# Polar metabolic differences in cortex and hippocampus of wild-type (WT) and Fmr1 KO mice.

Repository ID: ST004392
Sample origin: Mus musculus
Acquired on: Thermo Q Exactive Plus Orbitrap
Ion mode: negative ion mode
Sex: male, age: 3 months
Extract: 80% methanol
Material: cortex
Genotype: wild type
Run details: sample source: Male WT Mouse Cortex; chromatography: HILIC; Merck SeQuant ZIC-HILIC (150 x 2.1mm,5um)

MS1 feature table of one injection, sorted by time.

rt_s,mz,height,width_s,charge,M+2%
103,360.149,3.1e4,10,-,-
103,236.096,1.5e5,8,-,-
103,279.197,1.4e5,13,1,-
103,249.149,6.9e4,11,-,-
103,624.316,4.5e4,26,-,-
103,523.288,4.1e4,24,-,-
103,277.145,3.3e4,16,-,-
103,521.734,3.2e4,13,-,-
104,213.186,2.0e5,17,-,-
104,791.591,1.3e5,32,-,-
104,351.185,7.1e4,12,-,-
104,221.154,7.0e4,32,-,-
104,80.300,6.8e4,10,-,-
104,167.143,6.0e4,7,-,-
104,261.646,4.7e4,9,-,-
104,239.165,3.8e4,12,-,-
104,251.096,3.6e4,10,-,-
104,239.105,3.5e4,6,-,-
104,243.100,3.1e4,10,-,-
104,620.995,8.4e4,13,-,-
104,285.207,6.5e4,16,1,-
104,311.654,5.5e4,27,-,-
104,241.181,5.3e4,17,-,-
104,269.176,4.7e4,16,-,-
104,377.176,4.5e4,14,-,-
104,481.314,3.5e4,33,-,-
104,580.326,3.2e4,33,-,-
106,193.090,9.2e4,7,-,-
106,274.112,8.5e4,9,-,-
106,929.474,7.0e4,16,-,-
106,183.138,6.4e4,16,-,-
106,255.222,6.1e4,6,-,-
106,222.144,6.0e4,7,-,-
106,243.196,5.6e4,16,-,-
106,227.165,5.0e4,13,-,-
106,255.197,4.8e4,16,-,-
106,152.995,4.3e4,14,-,-
106,327.218,4.0e4,19,-,-
106,383.208,3.8e4,17,-,-
106,379.216,3.5e4,16,-,-
